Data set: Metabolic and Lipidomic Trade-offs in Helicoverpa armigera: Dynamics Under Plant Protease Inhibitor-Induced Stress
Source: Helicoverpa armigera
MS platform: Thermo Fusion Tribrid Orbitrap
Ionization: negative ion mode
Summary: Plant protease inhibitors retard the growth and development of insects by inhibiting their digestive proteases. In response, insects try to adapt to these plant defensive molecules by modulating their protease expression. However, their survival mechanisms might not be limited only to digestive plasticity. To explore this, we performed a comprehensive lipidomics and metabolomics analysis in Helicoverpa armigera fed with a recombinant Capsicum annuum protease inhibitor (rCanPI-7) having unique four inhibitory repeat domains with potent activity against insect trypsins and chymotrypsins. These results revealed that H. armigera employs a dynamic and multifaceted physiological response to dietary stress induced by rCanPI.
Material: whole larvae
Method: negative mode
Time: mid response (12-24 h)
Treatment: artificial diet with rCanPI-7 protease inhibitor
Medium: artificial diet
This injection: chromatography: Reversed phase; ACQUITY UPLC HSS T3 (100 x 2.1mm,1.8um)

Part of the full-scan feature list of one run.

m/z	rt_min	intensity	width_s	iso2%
978.764	16.78	3.0e4	99	-
572.835	16.78	1.9e4	107	-
325.185	16.78	1.9e4	130	-
571.499	16.78	1.3e4	66	-
516.828	16.78	9.5e3	70	-
609.559	16.81	4.9e4	113	-
565.127	16.81	1.3e4	73	-
707.817	16.81	1.3e4	91	-
691.467	16.81	1.3e4	70	-
792.328	16.81	1.2e4	9	-
779.816	16.81	1.1e4	66	-
734.795	16.81	1.1e4	57	-
1181.729	16.81	9.8e3	29	-
754.744	16.84	1.7e4	93	-
573.856	16.84	1.2e4	74	-
633.114	16.84	1.1e4	95	-
944.770	16.84	1.0e4	18	-
581.870	16.87	1.7e4	125	-
671.822	16.87	1.6e4	82	-
571.842	16.87	1.0e4	93	-
836.776	16.87	1.0e4	30	-
240.929	16.90	4.8e4	135	-
410.958	16.90	1.8e4	127	-
529.870	16.90	1.7e4	107	-
917.707	16.90	1.2e4	39	-
639.829	16.90	1.2e4	90	-
587.828	16.90	1.0e4	91	-
1102.713	16.90	9.9e3	75	-
341.270	16.90	9.4e3	27	-
595.860	16.93	4.0e4	111	-
597.857	16.93	1.4e4	97	-
870.770	16.93	1.1e4	48	-
666.923	16.96	1.6e4	120	-
368.873	16.96	1.0e4	27	-
731.836	16.99	2.6e4	99	-
723.341	16.99	1.5e4	77	-
740.809	16.99	1.2e4	72	-
854.301	16.99	1.1e4	9	-
677.835	16.99	1.0e4	63	-
750.896	16.99	9.8e3	41	-
663.848	17.02	3.3e4	97	-
429.151	17.02	1.8e4	130	-
1180.730	17.02	1.6e4	72	-
721.807	17.02	1.3e4	88	-
733.834	17.02	9.6e3	82	-
342.970	17.05	1.4e4	123	-
682.909	17.05	1.3e4	102	-
904.764	17.05	1.1e4	43	-
927.303	17.05	1.0e4	30	-
767.364	17.05	9.4e3	16	-
908.780	17.08	5.7e4	100	-
739.809	17.08	1.9e4	81	-
607.850	17.08	1.9e4	77	-
574.854	17.08	1.2e4	45	-
935.800	17.08	1.1e4	90	-
842.789	17.11	5.4e4	100	-
942.774	17.11	1.7e4	72	-
603.834	17.11	1.2e4	82	-
802.783	17.11	1.1e4	45	-
840.792	17.14	8.6e4	100	-
774.801	17.17	7.9e4	100	-
910.777	17.17	3.9e4	99	-
806.799	17.17	1.9e4	74	-
318.948	17.17	1.7e4	77	-
787.313	17.17	1.1e4	23	-
724.340	17.17	1.1e4	30	-
711.827	17.17	9.5e3	16	-
504.847	17.20	1.8e4	114	-
877.842	17.20	1.3e4	72	-
821.307	17.20	9.9e3	61	-
701.102	17.20	9.9e3	82	-
977.767	17.23	2.0e4	81	-
1011.759	17.23	1.5e4	74	-
944.771	17.23	1.4e4	25	-
1104.711	17.23	1.1e4	29	-
784.334	17.23	1.1e4	34	-
768.789	17.23	9.9e3	41	-
527.873	17.26	4.0e4	114	-
773.806	17.26	2.8e4	91	-
845.807	17.26	2.6e4	61	-
705.818	17.26	2.5e4	93	-
513.883	17.26	1.5e4	122	-
462.960	17.26	1.5e4	128	-
843.792	17.26	1.0e4	23	-
915.793	17.26	9.9e3	38	-
841.793	17.29	2.4e4	82	-
807.797	17.29	1.9e4	70	-
750.839	17.29	1.4e4	58	-
972.752	17.29	1.3e4	45	-
1010.761	17.32	1.1e4	75	-
944.810	17.32	9.9e3	16	-
743.825	17.35	3.3e4	66	-
867.812	17.35	1.5e4	91	-
938.758	17.35	1.2e4	65	-
1017.774	17.35	9.7e3	30	-
820.308	17.35	9.3e3	50	-
673.877	17.38	4.4e4	113	-
265.951	17.38	2.7e4	136	-
641.844	17.38	2.7e4	75	-
649.858	17.38	1.6e4	108	-
360.975	17.38	1.5e4	135	-
1113.742	17.38	1.3e4	59	-
596.841	17.38	1.2e4	99	-
924.324	17.38	9.7e3	7	-
744.824	17.41	3.0e4	79	-
1044.755	17.41	2.6e4	100	71
738.811	17.41	1.5e4	75	-
927.303	17.41	1.4e4	22	-
700.913	17.41	1.3e4	108	-
257.176	17.41	9.2e3	27	-
511.886	17.44	4.7e4	121	-
778.818	17.44	3.4e4	45	-
811.813	17.44	2.7e4	65	-
1050.768	17.44	2.6e4	34	-
943.772	17.44	1.6e4	65	-
672.821	17.44	1.3e4	47	-
665.845	17.44	1.3e4	91	-
724.340	17.44	1.2e4	18	-
734.910	17.44	1.1e4	109	-
904.765	17.44	9.5e3	11	-
846.805	17.47	3.0e4	72	-
812.812	17.47	2.9e4	79	-
676.836	17.47	2.9e4	81	-
642.842	17.47	2.6e4	81	-
655.353	17.47	1.4e4	66	-
961.296	17.47	1.1e4	43	-
881.300	17.47	9.3e3	13	-
976.767	17.50	4.1e4	102	-
791.328	17.50	1.6e4	50	-
859.316	17.50	1.2e4	72	-
779.320	17.50	1.1e4	27	-
663.435	17.50	1.1e4	65	-
647.861	17.53	5.7e4	108	-
777.819	17.53	3.2e4	84	-
675.838	17.53	3.2e4	65	-
710.830	17.53	3.1e4	79	-
981.782	17.53	2.7e4	45	59
880.799	17.53	2.6e4	61	-
1084.762	17.53	2.1e4	43	-
1015.775	17.53	2.0e4	40	-
598.935	17.53	1.7e4	124	-
1112.742	17.53	1.7e4	47	-
1079.746	17.53	1.4e4	56	-
825.322	17.53	1.3e4	88	-
745.823	17.53	1.2e4	47	-
934.782	17.53	1.1e4	52	-
860.315	17.53	1.1e4	57	-
1016.775	17.56	2.4e4	31	-
608.848	17.56	2.4e4	61	-
948.787	17.56	2.3e4	70	-
909.780	17.56	2.1e4	79	-
660.368	17.56	1.6e4	72	-
893.309	17.56	1.6e4	29	-
749.341	17.56	1.5e4	34	-
757.335	17.56	1.2e4	77	-
626.375	17.56	1.2e4	20	-
928.303	17.56	1.1e4	23	-
919.809	17.59	4.2e4	50	-
1049.769	17.59	2.0e4	32	-
715.348	17.59	1.5e4	79	-
874.786	17.59	1.5e4	77	-
858.807	17.59	1.2e4	9	-
1030.285	17.59	9.4e3	14	-
715.848	17.62	6.9e4	102	-
680.852	17.62	6.3e4	70	-
816.828	17.62	6.1e4	54	21
783.835	17.62	6.1e4	92	-
709.831	17.62	3.3e4	75	-
613.863	17.62	2.8e4	74	-
914.793	17.62	2.6e4	49	-
879.800	17.62	2.4e4	72	-
913.795	17.62	2.3e4	70	-
1186.743	17.62	2.2e4	29	-
796.343	17.62	2.1e4	43	-
1185.744	17.62	1.8e4	41	-
987.298	17.62	1.7e4	20	-
817.329	17.62	1.6e4	54	-
681.353	17.62	1.6e4	32	-
1114.739	17.62	1.4e4	82	-
852.321	17.62	1.4e4	22	-
1165.259	17.62	1.2e4	14	-
723.537	17.62	1.1e4	45	-
716.346	17.62	1.1e4	18	-
647.360	17.62	1.1e4	47	-
960.790	17.62	1.1e4	11	-
445.074	17.62	1.0e4	104	-
748.840	17.65	6.8e4	63	-
851.822	17.65	5.1e4	85	-
612.864	17.65	4.2e4	50	-
728.355	17.65	2.2e4	36	-
947.788	17.65	2.2e4	54	-
783.335	17.65	2.0e4	36	-
694.362	17.65	1.7e4	56	-
866.795	17.65	1.7e4	34	-
1117.756	17.65	1.7e4	50	-
1083.763	17.65	1.6e4	25	-
785.834	17.65	1.5e4	88	-
717.846	17.65	1.4e4	108	-
919.311	17.65	1.4e4	24	-
1056.284	17.65	1.3e4	9	-
